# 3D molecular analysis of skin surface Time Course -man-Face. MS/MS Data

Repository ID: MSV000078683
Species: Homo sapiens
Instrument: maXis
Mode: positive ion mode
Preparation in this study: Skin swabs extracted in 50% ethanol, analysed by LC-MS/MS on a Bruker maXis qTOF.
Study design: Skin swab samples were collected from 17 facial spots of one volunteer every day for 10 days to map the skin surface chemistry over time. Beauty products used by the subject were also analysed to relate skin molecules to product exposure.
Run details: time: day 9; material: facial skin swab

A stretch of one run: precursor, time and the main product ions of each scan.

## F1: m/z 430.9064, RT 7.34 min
158.9721 41
226.9488 100
227.1029 18
298.9759 38
299.9230 24
311.1562 24
318.9671 29
393.2901 26
411.3696 23
428.3051 25
429.1870 44
429.2943 35

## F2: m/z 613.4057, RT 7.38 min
158.9672 47
185.1385 36
212.1478 24
241.9975 20
299.7440 17
311.2266 30
311.2933 17
336.9112 36
362.8515 30
373.2601 23
391.3271 6
429.3728 20
430.8506 33
431.4250 5
449.3168 25
475.1340 22
501.2980 21
548.8257 37
613.4101 100

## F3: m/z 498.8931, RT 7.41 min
90.9742 12
199.0643 37
220.8568 6
226.9515 56
237.1517 37
294.9391 33
295.9415 34
362.9279 29
433.4156 43
448.0098 5
453.2404 34
464.3756 25
495.2424 44
496.3518 39
497.1177 29
497.2287 52
497.3043 48
497.3352 100

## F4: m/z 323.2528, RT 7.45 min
93.8739 2
98.9656 8
130.1073 16
131.9847 10
151.1557 14
153.1221 12
154.1138 14
192.8983 15
196.9413 3
213.1025 15
217.0312 11
219.9083 25
244.8013 13
253.2530 8
253.8805 14
288.1187 12
307.3062 15
310.2160 20
318.3098 11
321.2188 14
321.2327 19
321.2674 7
323.2534 100

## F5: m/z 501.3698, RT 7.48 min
137.1144 5
202.9243 14
226.9500 68
294.9459 39
325.2072 22
359.1794 25
362.9158 29
481.3361 9
483.3162 18
486.3006 32
494.7375 11
498.3032 13
499.1521 20
499.3856 36
501.3723 100

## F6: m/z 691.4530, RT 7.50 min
125.0916 48
195.1104 24
216.7790 22
227.1028 23
229.1770 25
269.9484 41
281.0777 27
293.1387 10
323.2037 40
334.2674 29
334.8681 35
339.1283 23
352.2273 19
353.6931 5
361.3664 9
383.3242 42
406.2264 24
420.9022 22
431.3943 14
447.3314 35
452.3040 24
491.3210 23
512.7386 33
527.2572 23
556.8388 12
616.9034 32
620.7802 18
625.1169 14
630.1080 12
656.3756 27
657.3754 26
671.1896 24
684.6839 9
688.4596 16
689.3633 23
691.4601 100

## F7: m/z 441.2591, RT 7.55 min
158.9772 12
178.8131 1
180.9941 15
235.9671 2
365.0804 6
376.3234 7
390.9374 4
439.3237 8
439.3905 12
441.2643 100

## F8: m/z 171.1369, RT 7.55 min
92.5740 39
97.0956 11
171.1368 100

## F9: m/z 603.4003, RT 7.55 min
131.0832 19
223.1135 27
226.9501 17
227.9436 24
228.1330 22
380.3068 7
413.3370 19
510.7987 14
533.3445 18
534.9545 6
544.8835 17
565.3710 13
565.4131 13
570.3553 13
583.4632 17
595.9424 6
600.3323 17
601.4112 17
603.4043 100

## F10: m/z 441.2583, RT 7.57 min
81.9802 15
143.0814 9
150.1908 6
154.1065 3
182.8817 13
213.1346 4
307.9069 4
362.9198 9
372.1497 13
374.0103 13
380.8543 12
402.3371 12
405.3449 10
435.3239 5
439.1318 11
439.2152 8
439.3250 9
439.6575 5
441.2583 100

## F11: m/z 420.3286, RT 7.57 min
110.8761 5
117.8925 55
171.1376 100
212.0898 33
293.1985 58
313.2136 47
350.2992 44
352.9602 18
355.1698 39
358.2899 40
375.2507 35
403.2998 32
404.3037 24
418.3217 41
420.3276 36

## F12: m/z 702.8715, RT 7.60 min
158.9645 70
159.1151 40
172.9297 7
181.1198 30
277.1773 34
284.1762 30
294.9396 31
315.8678 36
353.2591 27
362.9290 25
423.2658 20
430.9129 100
432.9017 16
461.3565 28
491.3344 11
560.8596 14
566.8824 54
570.4451 6
571.1583 11
587.8651 19
608.7936 20
619.7915 4
626.1725 17
631.4329 22
634.8684 25
638.4591 26
639.1382 20
654.7145 12
657.3807 12
667.3744 28
686.6592 18
699.8755 30
700.3864 34
700.4288 38

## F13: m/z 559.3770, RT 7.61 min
111.1077 18
159.1125 25
219.2063 22
226.9708 24
280.1642 15
293.1777 18
311.1982 20
330.8846 18
352.9112 25
356.9119 17
362.9269 27
411.3329 27
419.1564 16
424.9039 53
424.9544 30
425.3073 24
430.9022 34
463.5563 14
493.3304 18
504.8776 23
513.3878 22
523.2704 21
531.3738 24
533.7944 16
556.3999 15
557.3674 11
559.3796 100

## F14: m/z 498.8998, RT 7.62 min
166.9905 36
226.9500 100
240.1709 28
294.9388 33
317.1601 27
355.3119 46
362.9261 86
362.9724 18
363.4466 16
404.2992 32
427.2386 10
430.9120 29
431.1599 24
433.1376 36
496.3118 17
496.3720 25
496.8171 31
497.3487 29
498.8939 21

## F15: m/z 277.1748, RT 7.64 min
146.9134 89
167.0266 100
252.2973 14

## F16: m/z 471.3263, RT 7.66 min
127.1100 12
172.0829 20
172.1117 16
185.1006 16
197.0923 20
226.9621 21
335.3057 22
343.2241 13
352.8257 21
359.9117 12
372.7220 17
398.3549 17
405.3249 12
406.9373 18
426.3470 17
455.3234 13
468.3273 25
469.3403 22
471.3274 100

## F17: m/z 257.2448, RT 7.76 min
104.0526 35
109.1007 23
117.0898 30
165.1643 42
167.1375 25
196.8183 14
219.2210 35
223.1281 33
255.0900 18
255.1854 22
257.2480 100

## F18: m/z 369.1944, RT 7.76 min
148.9298 25
171.1180 48
221.8753 6
251.7821 43
299.1960 45
301.1753 34
301.2106 100
303.2097 35
312.8488 5
366.1227 30
367.1440 34

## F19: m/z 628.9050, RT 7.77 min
156.9408 70
171.0972 88
222.2519 62
226.9558 65
233.0652 88
301.2086 65
310.8260 8
347.2657 75
354.9256 13
369.1757 70
403.2234 60
422.8972 42
424.9010 53
427.2140 55
427.3168 50
436.4827 93
437.6561 23
486.2783 42
487.7343 8
495.1711 55
543.3461 45
565.1285 28
586.0663 53
586.3217 88
588.1738 33
611.4432 30
625.4056 100
625.6345 52
626.1026 23
626.3671 70
626.4164 85
626.7701 25
626.8947 50
628.9124 85

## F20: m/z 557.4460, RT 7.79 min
150.8169 5
287.1027 27
301.2114 100
302.2126 68
303.2133 26
370.1975 21
431.9373 48
489.2806 26
499.1652 35
519.3126 20
522.8017 35
525.8506 33
537.4426 25
554.8612 33
555.2785 7
555.8415 41

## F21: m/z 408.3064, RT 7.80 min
76.8792 14
121.0293 16
126.0977 14
133.0823 12
151.9865 10
164.0996 12
177.0953 11
180.0956 16
206.1557 15
209.1522 15
220.1682 14
221.1720 55
222.1756 19
226.9483 9
235.2278 8
236.1635 19
248.1637 8
249.1774 13
250.1784 100
250.9598 3
251.1762 13
252.2027 13
264.1884 12
266.1705 55
267.1842 15
268.1759 13
268.8184 7
338.2166 14
362.3048 14
363.3041 10
405.3168 4
406.2905 10
406.3513 6

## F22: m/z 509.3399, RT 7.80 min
225.1068 13
226.9561 4
257.2489 14
270.0206 13
305.1749 8
306.8914 22
314.9879 11
315.1433 12
318.7575 11
326.7382 16
349.9528 7
400.2718 16
438.1772 14
453.3379 12
465.1652 17
466.0199 10
502.4751 13
502.9124 7
506.3551 16
507.2019 11
507.3655 12
509.3419 100

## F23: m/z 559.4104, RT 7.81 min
240.9120 37
282.6920 36
288.9202 46
301.2137 66
313.2700 73
352.9153 50
356.2885 40
371.3476 53
382.6664 37
414.8365 56
418.2121 41
426.9019 41
427.8853 63
435.0789 31
437.8440 37
439.2820 31
452.9608 46
488.8850 67
497.3220 34
540.3909 29
541.4000 53
551.5967 47
551.8887 36
551.9775 33
556.3254 40
556.8607 26
557.3728 40
557.4762 69
559.4045 100
559.4100 93

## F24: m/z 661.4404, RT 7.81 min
146.0343 26
171.9994 24
184.8940 28
230.9252 22
234.0966 16
247.0143 19
273.1201 23
279.1028 18
292.1974 28
298.9072 25
329.2505 28
335.1745 31
381.3088 26
388.8393 26
389.2746 38
391.1578 30
424.2454 27
428.4001 19
430.9084 27
458.3266 19
529.3484 26
547.3859 25
551.1128 15
568.8685 17
573.3871 23
593.3409 23
600.3329 22
619.5567 24
630.8284 28
642.4641 28
658.4432 25
658.5300 15
659.2912 19
659.3844 15
659.4302 23
661.4441 100

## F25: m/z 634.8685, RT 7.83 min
133.1099 41
158.9647 53
167.0911 26
184.8840 43
197.7971 38
226.9553 60
227.9407 37
249.1178 36
251.1134 45
269.1873 39
270.2202 33
299.1998 47
303.1304 43
362.9276 82
371.2058 12
430.9101 100
435.0499 33
435.3488 33
437.2238 28
494.8751 41
503.1491 40
503.1937 34
519.2814 43
531.3240 32
567.8484 37
626.8257 25
631.4435 40
632.4742 36

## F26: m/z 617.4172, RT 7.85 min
116.1506 3
158.0800 3
251.1732 9
330.9427 14
343.2202 22
366.4391 3
371.6620 16
406.3217 21
420.3311 13
421.0251 4
425.3282 17
430.9041 17
436.3500 14
453.7701 15
469.9075 5
471.0307 12
519.8481 13
581.3831 15
582.3289 19
600.3473 17
610.3074 12
614.4150 17
614.8591 18
615.4141 17
617.4230 100

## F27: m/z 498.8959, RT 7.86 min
98.0865 23
111.0407 17
135.1082 6
158.9646 25
173.0869 26
226.9477 100
227.1359 16
227.9525 24
228.1329 31
285.2880 21
294.9391 15
313.2839 7
318.2353 21
362.9178 20
430.9071 25
445.1833 20
481.3623 22
496.2749 29
496.3278 34
496.8262 43
497.2685 38
497.3174 7
497.3928 16

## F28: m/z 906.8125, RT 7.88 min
158.9620 29
219.0944 28
226.9504 100
233.0744 24
253.1484 33
298.0164 27
329.2178 26
359.2094 35
430.9121 31
498.8870 42
500.9323 22
503.3272 27
526.3347 28
538.8417 41
564.9017 18
566.8911 33
589.3331 21
621.6337 35
634.8635 33
634.9022 24
688.0370 20
702.8315 27
706.9861 22
707.8702 26
711.5870 22
713.1595 23
746.7657 24
770.8645 24
817.3174 37
837.6246 23
840.8419 35
865.0103 35
903.2742 22
903.5494 23
904.5607 22
906.8043 42

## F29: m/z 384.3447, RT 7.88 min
241.1498 3
296.2873 22
303.2896 15
314.9559 10
321.3209 14
337.3531 20
338.3393 100
338.6631 10
338.7364 8
339.3430 37
340.2509 6
341.1730 21
345.8467 6
359.1416 15
367.3235 10

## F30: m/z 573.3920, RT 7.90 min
167.0960 16
242.9178 16
249.1835 15
297.1786 13
311.9290 17
329.9187 3
348.2456 16
362.9308 24
376.0913 14
437.1942 11
513.3879 7
527.3944 24
536.7692 8
571.3534 32
571.3965 13
573.3992 100

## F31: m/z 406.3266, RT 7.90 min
88.8866 7
250.1710 3
266.1750 14
269.8700 14
270.9664 11
277.1409 8
295.1406 5
322.9176 2
336.8488 15
344.3086 11
345.8615 12
351.7905 3
357.2242 9
357.8000 12
360.3227 20
361.3249 10
362.0971 4
372.7293 7
404.6636 5
406.3261 100

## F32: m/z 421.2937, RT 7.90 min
216.9256 28
217.9146 24
226.9529 34
321.1853 5
336.1295 31
351.2494 44
353.2479 28
399.7301 11
419.1809 36
419.3141 35
421.2905 100

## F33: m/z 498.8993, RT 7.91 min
125.0983 38
135.1127 33
147.0799 25
172.1167 23
174.9404 33
226.9479 47
227.1268 32
245.1379 24
252.8856 60
313.2719 36
314.2744 23
335.7647 15
362.9309 63
363.2076 12
373.2059 21
391.6654 16
448.2286 16
479.3555 20
483.3730 29
496.2303 12
496.3288 27
496.8332 100
496.9399 7
497.3349 31

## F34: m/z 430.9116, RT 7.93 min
158.9670 17
214.9426 19
225.7820 7
225.8328 9
225.9944 10
226.9532 100
226.9858 23
227.9524 18
249.8814 16
261.1495 10
282.7788 12
294.9320 10
354.3222 17
361.2643 12
362.9270 20
428.2307 16
428.3008 16
428.3667 15
428.4079 13
429.2914 23

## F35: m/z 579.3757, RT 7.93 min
216.1465 83
228.1538 12
233.0743 67
269.1152 92
362.9232 100
389.3802 50
446.7928 69
469.4069 71
472.7851 54
489.3423 67
575.3947 60
576.4120 40
577.3604 60
577.3932 83
577.4447 92

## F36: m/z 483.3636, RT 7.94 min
125.1072 19
180.8145 11
210.1981 23
227.1357 15
228.2590 12
239.2389 21
298.9137 10
300.8611 19
344.0906 3
351.7754 13
443.2616 15
452.2912 19
465.2075 18
481.3138 19
481.4099 13
481.5671 18
483.3690 100

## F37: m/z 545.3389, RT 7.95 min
161.0212 2
232.0999 10
233.0765 22
278.2286 9
289.1160 8
298.9171 15
362.9231 6
406.3227 12
430.9119 9
448.3000 15
502.2112 13
506.3231 9
507.9680 19
514.5970 15
525.3713 16
534.8616 12
542.4371 16
543.3817 31
545.3386 100

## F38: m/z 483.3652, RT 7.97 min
97.0994 24
171.1051 20
198.2114 24
227.1149 13
232.1091 34
274.2196 24
275.0871 12
322.2134 11
440.3293 25
445.3847 20
450.0847 14
454.2576 24
457.4064 19
481.3127 16
483.3712 100

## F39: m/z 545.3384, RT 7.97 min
123.0476 32
139.0415 34
151.9692 29
178.9860 38
233.0692 54
261.1142 26
307.1178 33
409.1441 25
519.2170 36
530.3560 25
542.4235 14
543.3899 15
545.3430 100

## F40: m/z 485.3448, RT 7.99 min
226.9382 18
228.1241 4
239.7797 17
344.8633 23
416.3177 16
441.3746 21
443.1493 21
453.3042 27
462.2810 20
468.8903 12
482.3020 18
483.2773 38
483.3650 21
485.3446 100
